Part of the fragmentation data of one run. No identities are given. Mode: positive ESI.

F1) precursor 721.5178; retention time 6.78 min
101.0530	82
184.8931	89
212.8421	68
271.0591	87
313.2283	86
328.2588	64
346.8737	68
443.3424	79
456.0632	57
457.1647	77
593.5162	66
594.2972	75
691.6350	55
693.6307	59
706.5432	100
710.2885	77
714.9161	80
718.0861	55

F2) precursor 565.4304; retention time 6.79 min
166.8503	30
183.1032	39
252.9341	42
313.8486	30
319.6827	11
370.6965	20
374.2919	30
399.1065	34
404.0082	18
422.5096	13
425.7723	30
459.3974	30
462.1145	18
484.7577	33
549.3535	29
561.4124	18
563.2815	33
563.3751	100

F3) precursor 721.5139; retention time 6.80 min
118.0990	9
129.0504	9
158.9631	9
235.0910	11
247.8226	8
295.8187	8
331.1568	10
374.3185	8
399.0823	9
437.2488	10
437.3154	13
449.3086	8
537.3787	10
547.3348	9
576.2648	9
601.2454	8
717.9787	13
721.5037	100

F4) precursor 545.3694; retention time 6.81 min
153.9938	16
156.9469	15
166.0311	14
205.0884	14
212.9435	16
220.1777	17
225.0686	17
266.1302	14
276.1551	15
286.1700	15
300.0166	11
313.1924	15
342.2442	13
343.2759	13
388.8273	16
440.2463	13
498.0681	12
545.3624	100

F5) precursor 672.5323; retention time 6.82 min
117.0890	93
172.0368	80
184.8902	91
262.1709	66
280.8850	71
294.1300	71
301.2348	89
321.8033	82
326.7852	79
374.2954	100
386.8244	71
387.7370	66
468.0674	77
548.3271	88
568.0383	73
625.4365	73
635.7878	82
669.4027	89

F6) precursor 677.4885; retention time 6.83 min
158.9644	4
159.1086	5
226.9626	4
243.9431	4
255.0685	4
341.1954	4
355.8040	4
371.1520	4
371.2249	5
481.2607	6
500.0286	4
525.4951	5
535.1338	4
554.0134	5
654.0023	4
675.0322	4
675.4337	4
677.4803	100

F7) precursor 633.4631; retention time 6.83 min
184.8928	6
201.1088	7
252.8862	6
261.1405	7
354.2717	7
391.8385	6
410.7967	6
415.0068	5
426.4578	6
437.2421	7
492.8800	5
540.9785	6
570.4835	6
615.3380	6
621.4753	6
625.7248	5
630.7483	6
633.4539	100

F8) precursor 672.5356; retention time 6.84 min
89.8665	100
156.9543	62
166.1054	82
210.0864	71
255.0621	54
293.1783	65
322.3067	51
359.7494	68
403.2598	48
407.2866	74
423.8354	51
448.7853	52
487.2799	58
555.5275	63
578.1819	68
599.3823	51
622.4333	78
670.9480	48

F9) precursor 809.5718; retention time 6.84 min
273.1698	62
312.8405	62
343.2536	62
347.1920	100
349.1938	90
352.2128	76
374.3006	71
377.1655	74
400.8773	67
512.6760	60
530.7825	59
553.1002	55
593.7675	53
619.2643	60
639.9893	64
695.9432	71
803.8828	81
809.5677	64

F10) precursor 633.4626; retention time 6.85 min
95.0893	4
184.8874	4
191.9384	3
222.8942	3
233.2787	3
249.0774	3
265.7212	3
287.1467	3
297.1861	3
437.2359	6
438.2357	3
448.7349	3
462.8288	4
467.1936	4
525.1760	3
575.9493	3
625.1576	4
633.4559	100

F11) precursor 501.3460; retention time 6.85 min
144.9286	15
184.0738	15
184.8929	22
200.0969	17
220.8663	18
240.1655	16
243.9339	13
274.0258	21
300.1545	15
325.1825	18
379.1628	12
415.1691	14
423.9094	14
433.2004	22
442.3325	12
464.9464	18
499.3935	14
501.3412	100

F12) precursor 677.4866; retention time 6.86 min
105.8544	46
156.9469	47
237.1492	64
261.1792	48
271.2456	43
281.0017	47
329.2147	48
338.3376	69
384.3075	52
390.7959	63
413.3503	51
424.7293	52
452.2199	53
455.2300	51
510.6638	51
603.4386	46
675.4669	69
677.4816	100

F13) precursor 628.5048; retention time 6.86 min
128.9532	100
133.0869	94
184.1656	81
184.8875	71
245.0792	77
296.1850	94
330.9069	77
340.8942	73
343.1542	79
357.1532	81
359.7684	90
419.3119	65
500.9238	96
535.5715	75
590.4503	77
625.3936	90
626.3774	77
626.4123	71

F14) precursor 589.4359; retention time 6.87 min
82.0627	2
135.0908	3
168.8925	3
217.0964	2
252.7724	3
287.8794	3
306.0659	2
392.4817	3
393.2085	4
394.2185	3
500.8925	3
501.9666	3
566.2512	2
566.9997	3
570.6976	3
578.4783	2
586.3610	2
589.4273	100

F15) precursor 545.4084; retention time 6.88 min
107.0722	6
107.9699	6
212.2325	6
223.0517	10
233.0751	5
244.9234	6
250.0835	6
294.8780	6
314.2079	6
322.2997	5
337.4120	9
367.6635	6
436.3627	6
454.3598	6
499.7217	5
510.3669	6
543.3829	6
545.4025	100

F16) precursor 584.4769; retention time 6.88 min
107.9658	84
133.0937	100
184.8931	59
212.1600	92
231.9491	76
244.2106	63
250.1717	65
265.1343	71
299.8993	71
327.1918	59
331.2183	80
341.3536	61
362.9199	76
393.1917	63
402.8364	63
530.3197	76
580.3281	71
582.3314	73

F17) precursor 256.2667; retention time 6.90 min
102.0979	23
117.1104	16
130.1288	18
135.9479	19
144.0767	18
149.0134	21
156.0797	21
158.1473	21
167.0763	17
182.0943	20
185.1228	34
186.0882	17
187.0995	23
213.1205	27
224.1222	20
230.8802	22
234.9565	22
256.2635	100

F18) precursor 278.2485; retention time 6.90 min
106.0653	26
126.9853	46
149.0226	100
150.0965	37
162.0213	50
168.9234	37
187.1131	32
201.9253	34
245.1226	30
247.1084	30
258.1578	39

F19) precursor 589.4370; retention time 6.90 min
91.8680	76
120.9822	76
123.0774	68
221.9086	83
263.1770	76
279.9015	72
284.8816	100
304.7057	91
310.3004	68
331.2362	74
332.2802	72
333.1770	66
395.9787	79
402.7402	81
403.3795	66
531.6860	66
546.3773	89
587.5102	79

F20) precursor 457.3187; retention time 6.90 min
95.0873	23
178.1224	28
183.1243	24
184.0196	25
222.0805	18
232.9200	12
235.0572	18
241.0946	24
248.8636	20
277.1380	17
317.1676	21
317.1995	15
329.8394	13
330.2408	27
387.2547	21
405.2605	20
439.2108	13
457.3123	100

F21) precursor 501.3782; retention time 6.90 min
155.0203	6
184.8954	8
186.1289	8
245.1070	5
247.1929	5
250.1778	6
305.1471	7
333.3732	8
339.1762	6
357.4163	6
365.1791	7
387.4309	8
397.1836	6
433.2332	5
445.2462	5
460.2757	6
470.5591	6
501.3755	100

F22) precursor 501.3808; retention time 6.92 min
121.1049	7
128.1295	5
184.8874	4
187.0070	4
269.2399	7
305.1622	7
324.7267	4
337.7593	5
341.0815	6
341.3057	4
365.7577	4
373.6794	6
385.7054	5
394.7520	4
419.4503	5
446.9783	5
470.6630	8
501.3762	100

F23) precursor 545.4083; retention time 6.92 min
49.0024	10
116.8951	14
143.0157	9
205.0569	9
244.0302	9
267.1701	9
269.2137	9
295.1924	10
303.0682	10
313.1292	8
314.1726	9
340.1228	10
378.1789	10
382.6509	9
392.8286	9
428.1035	9
530.4020	9
545.4008	100

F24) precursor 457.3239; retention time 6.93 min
121.1158	70
153.0985	51
171.1112	100
185.0904	79
232.0370	72
252.1441	65
258.9035	72
261.1759	70
274.0060	79
288.1361	81
316.2327	70
328.1501	72
329.3735	37
332.2477	75
366.1841	54
437.1986	63
442.4496	98
452.6939	58

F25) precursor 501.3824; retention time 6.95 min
120.0928	88
152.9482	60
166.1617	73
173.8793	65
183.1835	78
262.8671	53
266.0682	100
305.1574	57
318.8498	77
331.1781	63
341.3202	97
343.2312	55
402.4127	52
455.3441	52
458.2878	70
490.1924	52
499.3253	55
499.3876	70

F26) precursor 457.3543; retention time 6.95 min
115.0945	7
136.0755	8
142.1196	7
150.0867	7
175.1123	7
181.9599	6
199.0957	7
223.1228	8
254.0807	9
261.1371	7
264.1174	8
314.2076	10
325.9362	9
379.3639	7
383.3166	9
423.6958	6
452.9519	7
457.3498	100

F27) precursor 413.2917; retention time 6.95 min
53.9708	22
179.8745	23
201.1087	23
217.1096	30
233.8960	21
246.1269	14
259.1660	26
281.1015	19
301.1204	21
305.6861	21
324.3285	24
336.1078	23
347.3846	27
351.9213	29
352.0146	24
367.2892	23
410.4737	21
413.2877	100

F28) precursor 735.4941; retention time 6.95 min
105.9403	18
107.0865	18
301.2068	17
304.1396	21
311.1212	24
320.8539	18
340.1592	27
362.0783	24
367.0909	27
380.8229	18
413.2648	26
427.8149	20
465.2249	25
507.0266	18
511.1221	17
568.4977	21
707.4572	19
735.4835	100

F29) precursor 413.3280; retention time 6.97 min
109.0604	70
121.0939	74
152.9827	75
161.1814	89
191.1807	70
217.1022	89
224.9878	64
233.9509	72
237.0786	72
245.9959	75
259.1021	100
282.2540	62
301.1413	74
314.2113	92
324.3000	66
383.2038	89
384.0263	64
410.0869	68

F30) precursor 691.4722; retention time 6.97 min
90.9736	64
165.0655	79
208.1293	81
221.1883	64
233.2269	64
291.8915	64
325.1428	83
335.2182	65
347.8969	64
378.3027	76
482.8656	72
538.0706	84
585.4886	69
598.3836	86
609.4177	76
645.4260	67
688.4811	78
689.5103	100

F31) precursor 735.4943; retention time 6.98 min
177.1701	58
195.1251	69
203.9753	73
216.9116	81
242.8501	75
265.9579	55
267.0757	64
300.8443	66
305.3697	100
398.7441	67
413.2650	57
429.2489	58
442.7677	57
467.3310	69
477.0620	75
479.2903	55
503.3184	60
535.2718	84

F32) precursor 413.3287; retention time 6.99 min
98.1332	61
135.9550	100
152.0536	75
163.1482	61
184.8819	79
185.1148	75
198.1226	86
209.8731	79
217.1098	73
235.1336	70
249.0648	61
286.8672	80
287.1606	75
295.8152	71
301.1276	84
330.2193	61
362.1885	59
371.1598	70

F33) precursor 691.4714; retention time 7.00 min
101.0569	11
107.9720	10
133.0948	13
135.0746	10
158.0909	11
216.9234	10
265.0694	11
289.2555	11
319.1985	10
342.7819	11
353.8471	11
373.7756	13
379.2286	11
404.0316	16
550.0247	11
646.2988	11
689.5106	18
691.4648	100

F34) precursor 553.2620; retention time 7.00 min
132.1299	12
142.9395	9
150.0210	9
175.1309	11
190.9662	9
193.0899	9
225.1880	9
266.8319	9
287.1505	10
359.1382	10
405.1766	11
419.1736	9
420.1803	9
472.3226	9
550.6300	20
551.3605	17
551.6309	9
553.2551	100

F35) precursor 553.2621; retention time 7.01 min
99.9454	70
115.9636	73
119.0872	66
120.0862	67
149.0181	57
166.9347	67
187.1021	81
199.0225	60
225.8781	76
263.1509	60
286.0011	75
298.3086	70
350.2131	66
353.2852	78
419.1797	100
462.9693	63
492.8838	69
551.3542	58

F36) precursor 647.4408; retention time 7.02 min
117.0930	58
177.1249	83
218.9917	59
263.8779	58
287.8587	70
304.2713	100
309.2072	56
360.3229	72
370.8334	66
389.2308	58
418.8466	73
442.2439	61
566.1365	59
612.3686	64
644.4825	75
645.3267	75
645.4660	72
645.5542	58

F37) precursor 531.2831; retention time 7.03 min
107.0926	31
112.9141	51
119.0842	100
120.0862	40
133.0648	32
135.1044	46
140.1382	49
150.9510	43
162.1352	42
173.1241	40
190.1664	38
206.1611	38
232.1458	43
305.8286	43
306.0340	32
334.8353	36
376.3305	38
436.2663	35

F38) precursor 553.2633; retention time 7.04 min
94.0304	51
119.0806	66
192.9347	63
274.9221	54
278.1525	61
279.0694	60
296.3318	54
304.1602	56
306.1245	54
310.1528	79
332.8570	56
393.3528	61
408.2103	59
419.1867	100
520.3013	64
550.6166	73
551.2520	57
551.3295	73

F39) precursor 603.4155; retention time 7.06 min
109.1000	56
172.1151	60
191.0295	65
215.0252	92
243.9837	73
248.2739	63
283.2516	73
307.9211	71
314.2010	61
315.8754	63
462.4906	81
469.3299	60
477.9670	65
479.2539	63
495.8452	63
527.3539	71
601.4162	100
601.4601	76

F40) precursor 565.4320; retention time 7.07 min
193.0180	19
232.2160	19
240.9125	18
270.8753	19
273.1337	20
300.1476	18
346.8362	22
369.2337	17
433.9754	19
449.2832	18
505.4062	20
510.1422	22
518.1572	18
561.2043	17
562.3909	22
563.3099	25
563.3766	100
565.4340	52

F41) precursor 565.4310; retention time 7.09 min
88.9427	35
95.1127	46
101.0639	83
123.0822	36
158.9633	55
168.1409	34
231.1469	32
257.2127	32
288.8838	41
330.1765	37
344.2949	31
368.2596	32
465.0630	31
511.3575	34
539.4669	32
562.3893	34
563.3800	100
565.4267	61

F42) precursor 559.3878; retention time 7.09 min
109.1064	15
144.0221	15
145.9081	13
166.1160	17
250.7737	13
269.8547	13
270.1425	17
279.8123	13
286.0525	15
372.4615	16
414.2133	13
415.1982	13
421.3568	16
452.5381	14
469.9776	13
545.8698	15
556.7678	13
559.3819	100

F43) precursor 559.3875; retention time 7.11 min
143.0110	92
147.1004	81
152.1519	77
158.9656	87
160.1170	92
173.0853	85
176.8870	69
186.9936	81
209.1185	81
251.7388	77
291.8612	77
326.0266	73
356.7924	85
376.1384	69
381.1343	100
449.3130	88
517.0616	87
557.4249	73

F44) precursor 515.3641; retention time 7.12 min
106.0757	100
129.9565	98
133.0881	75
184.8984	94
185.8930	83
189.9391	81
222.8467	75
256.8582	87
290.1873	75
323.7844	92
350.2065	81
359.0645	87
367.1944	92
379.7019	98
408.7946	79
427.2230	83
430.3264	96
489.1054	81

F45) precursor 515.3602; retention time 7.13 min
109.0792	63
143.0157	81
183.1002	100
184.8847	63
214.1300	66
239.1794	66
269.2268	59
272.0327	69
345.8397	63
347.8116	100
368.1558	64
373.6986	83
385.7288	66
395.3691	77
495.4018	63
509.9891	66
512.4552	66
513.2936	61

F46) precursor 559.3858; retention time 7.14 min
92.0857	27
135.1324	32
143.0204	27
156.9867	26
225.1103	20
241.1441	31
252.8735	21
300.1750	23
308.3053	29
341.6919	24
367.9114	20
519.9980	28
529.3116	26
551.8464	20
553.3249	18
557.2598	25
557.4619	21
559.3828	100

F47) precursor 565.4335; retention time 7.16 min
119.1221	23
121.1048	18
157.1015	26
159.0935	19
161.0778	19
164.0723	22
172.1098	23
184.8855	65
400.3315	22
400.7497	19
422.7953	21
511.2574	21
521.9786	28
538.3338	29
562.4258	19
563.3844	81
563.4600	25
565.4358	100

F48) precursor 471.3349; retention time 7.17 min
128.9509	53
129.9881	72
149.1349	64
159.1033	100
184.0251	53
184.8955	70
189.1634	51
204.8489	75
223.0218	75
243.1480	77
249.1401	81
265.0953	55
345.2329	68
349.0412	89
385.1583	51
390.2962	51
439.7534	53
469.3907	57

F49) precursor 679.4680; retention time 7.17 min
109.1041	28
131.0887	26
169.9961	22
266.9456	26
269.0230	24
279.7818	24
283.0337	21
392.3474	22
483.8283	27
495.2556	23
553.3483	21
584.3768	27
608.4185	27
612.3102	21
632.1336	26
649.9163	25
677.4470	43
679.4670	100

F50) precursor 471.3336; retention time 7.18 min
131.9652	48
162.9017	43
247.8944	70
300.1646	69
301.6838	63
308.9941	59
311.1635	96
339.2313	74
344.1908	50
350.7016	70
365.9289	52
368.3429	91
413.1154	63
443.5386	41
457.2448	56
457.3172	46
468.2092	80
469.7220	100

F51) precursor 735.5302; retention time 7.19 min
184.8912	96
226.9445	68
310.1216	74
320.8683	75
332.8247	79
351.3766	100
356.7582	66
372.9486	68
396.0263	68
414.2488	83
445.2547	68
510.8299	66
537.7198	74
538.1537	70
551.4257	70
621.2520	77
648.0605	74
732.4980	74

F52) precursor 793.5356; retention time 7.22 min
175.9508	34
219.1685	31
226.9503	40
284.8109	32
319.1838	58
348.7881	31
405.2081	40
409.8488	31
464.7311	34
484.9799	34
496.3010	33
506.9726	36
565.4360	33
567.8665	43
579.8814	36
621.6681	36
624.6044	31
793.5245	100

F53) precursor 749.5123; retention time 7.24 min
158.9653	41
209.1295	36
231.0645	36
267.1664	37
289.1975	42
381.3044	41
390.2878	35
424.8024	36
436.8194	46
442.9180	38
443.6932	41
487.2177	34
513.3380	44
603.4081	39
649.4031	38
709.3777	100
709.4592	74
710.3789	42

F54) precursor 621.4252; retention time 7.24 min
132.9913	55
158.0231	46
241.1222	72
254.9187	38
256.8130	54
283.2778	70
359.1602	39
395.7289	44
407.7401	48
419.2418	48
455.2292	55
506.4304	45
509.3190	44
531.3047	44
618.3773	46
619.3527	57
619.4210	100
619.9026	43

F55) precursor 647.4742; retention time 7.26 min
101.0729	27
184.8902	19
219.1629	20
220.2781	21
226.9626	18
240.9624	27
291.2357	20
295.1275	20
304.2024	19
351.8096	24
357.2059	23
358.7837	22
607.4935	25
636.0079	23
645.3075	22
645.4288	19
645.4946	20
647.4653	100

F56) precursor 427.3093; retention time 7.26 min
103.9038	98
109.0626	78
122.0969	80
129.9904	89
146.1098	89
214.1563	78
273.1403	100
283.1946	49
289.9702	40
328.1826	33
339.1435	82
361.1627	98
366.4204	89
384.1475	98
401.2640	76
411.3295	73
425.3817	33

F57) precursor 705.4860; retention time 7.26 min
176.9928	20
177.1146	16
218.9066	18
286.8336	22
294.1334	24
324.1926	17
344.9077	25
345.7769	18
363.0337	18
371.2117	16
380.2487	20
399.2213	16
407.1743	16
434.8631	18
447.2899	16
567.9479	19
702.1528	17
705.4777	100

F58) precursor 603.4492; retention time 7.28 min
161.1384	61
184.8955	58
185.0037	79
196.9783	53
243.1138	66
249.7247	55
359.2323	58
374.3875	100
463.4838	53
477.4664	69
493.2335	69
517.3145	90
517.3582	55
518.3715	69
562.3550	60
595.8060	68
601.4422	77
601.4769	68

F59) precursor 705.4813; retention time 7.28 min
95.0892	30
122.0526	31
166.9478	28
176.1041	27
249.1558	26
274.1212	28
321.2071	25
351.6713	32
356.0893	38
368.2283	28
372.2417	27
425.3117	32
433.1131	29
563.9750	30
565.4365	28
587.4021	27
602.7393	32
705.4785	100

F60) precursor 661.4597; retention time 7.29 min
117.0889	60
153.0516	69
175.9562	70
184.8896	51
195.9796	76
205.1481	56
221.1354	51
226.9595	74
227.1964	59
252.8798	79
259.1341	86
259.7400	54
292.8409	63
325.1643	69
346.7989	53
383.1532	100
573.3916	63
608.3471	69

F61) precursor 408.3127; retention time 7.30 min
136.0692	45
150.0854	32
161.1156	32
164.1064	100
178.1252	44
184.8872	33
198.1027	37
199.1321	32
206.1450	35
207.1569	32
213.1378	33
248.1576	46
250.1775	77
251.1797	37
282.1836	37
285.0696	38
323.2218	32
392.1895	32

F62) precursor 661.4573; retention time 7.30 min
117.0888	97
171.0303	76
192.1036	79
266.1688	67
266.2013	69
360.2097	78
383.1295	69
384.7480	100
405.1762	67
439.1970	67
456.0111	88
496.2701	91
549.3568	72
551.2617	76
564.3860	72
619.4916	71
624.5250	79
658.9175	67

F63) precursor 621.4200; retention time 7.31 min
162.9016	31
184.8939	35
200.0770	34
205.1252	31
247.2554	32
295.1853	26
314.9206	27
332.8282	33
340.3427	29
358.3650	27
430.2760	40
539.8353	36
618.4274	67
619.0459	28
619.3962	29
619.4337	27
619.9177	29
621.4284	100

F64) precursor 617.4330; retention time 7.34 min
115.9673	88
162.9600	77
183.9197	79
184.8954	81
261.1467	87
292.2961	81
351.2868	77
359.3037	88
411.2563	100
419.1728	79
435.2653	88
447.2936	79
495.3261	87
505.7859	77
572.4162	87
587.4355	90
614.5971	88
615.4412	79

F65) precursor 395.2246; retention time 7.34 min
96.9007	48
96.9634	57
98.9629	48
100.9548	51
116.9828	100
131.0020	52
142.9941	50
154.9657	45
156.9851	58
158.0157	56
173.0064	99
174.9875	48
176.0089	52
177.0111	49
184.9805	51
187.0150	49
188.9986	48
247.0896	50

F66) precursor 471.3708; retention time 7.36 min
72.9600	81
127.0144	100
129.9835	75
148.9720	61
155.9112	75
184.8927	58
218.0797	89
249.2247	86
260.7866	58
301.2137	67
333.7256	70
362.1843	74
362.4268	72
413.2486	72
418.2524	63
428.8035	67
466.0237	82
469.2948	63

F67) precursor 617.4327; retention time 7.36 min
172.1044	28
174.1313	25
175.0465	20
184.8873	27
227.1963	25
312.3265	26
351.2831	28
365.2094	21
375.3469	20
412.3469	21
504.2160	21
520.7876	28
557.4756	22
561.4158	27
577.0430	33
584.8431	29
615.8511	24
617.4280	100

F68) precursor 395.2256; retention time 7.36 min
69.9886	40
98.9703	34
116.9833	44
125.0927	36
126.9785	33
155.0104	27
158.9934	27
174.9859	100
205.0796	40
217.0405	35
237.1183	29
284.1228	30
313.1924	36
321.1891	40
337.1339	28
355.2446	26
357.1490	26
379.2476	32

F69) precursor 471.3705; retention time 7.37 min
85.8890	20
95.0835	21
137.1132	23
174.0317	22
186.1046	21
197.0818	20
197.9854	22
199.0790	21
249.0931	22
250.0588	30
251.0571	21
306.1185	31
307.1323	20
307.8024	22
362.1844	25
391.1619	22
457.3813	27
471.3648	100

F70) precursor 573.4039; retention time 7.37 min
99.0799	74
123.1151	73
197.0846	61
212.7576	66
227.1996	69
233.1845	60
250.1685	58
284.2976	100
313.2033	58
319.1026	63
429.2712	94
471.7692	63
527.3830	64
529.3394	60
533.3583	66
540.8121	76
571.4920	56
571.8441	69

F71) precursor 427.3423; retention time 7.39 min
91.9578	75
133.0949	100
139.1083	80
156.0804	53
176.9822	47
177.1570	77
226.8667	20
227.2536	22
244.1142	57
264.8945	52
265.9873	20
270.1192	70
276.0955	52
337.1124	57
347.2218	43
410.3049	75
411.0067	60

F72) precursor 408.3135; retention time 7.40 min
63.0941	25
94.0229	29
108.0402	30
121.9738	29
148.0117	24
150.0910	40
164.0920	28
178.1172	26
212.1396	24
215.1740	37
221.1651	27
228.1755	27
250.1782	100
251.1680	43
251.1914	25
252.1493	27
299.1449	24
367.2208	27

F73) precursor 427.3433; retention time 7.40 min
167.9780	15
231.1223	11
252.1367	3
263.0157	10
280.1981	10
284.1633	20
296.1952	11
318.1113	4
339.1801	11
376.0145	15
398.8237	9
403.2758	10
410.3813	15
421.3029	13
425.2919	10
427.3369	100

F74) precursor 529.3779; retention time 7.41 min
134.8618	19
158.0884	15
158.9680	11
177.1622	12
184.8931	14
185.8955	15
249.0365	12
256.1854	13
302.1472	16
308.0782	14
325.1465	12
331.2979	17
406.3553	13
414.1598	13
501.3647	13
504.8423	15
527.8657	16
529.3729	100

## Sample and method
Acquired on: maXis
Sample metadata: dose: 10 µM; run type: standard; extract: methanol
Study: NIH Pharmacologically Active Library
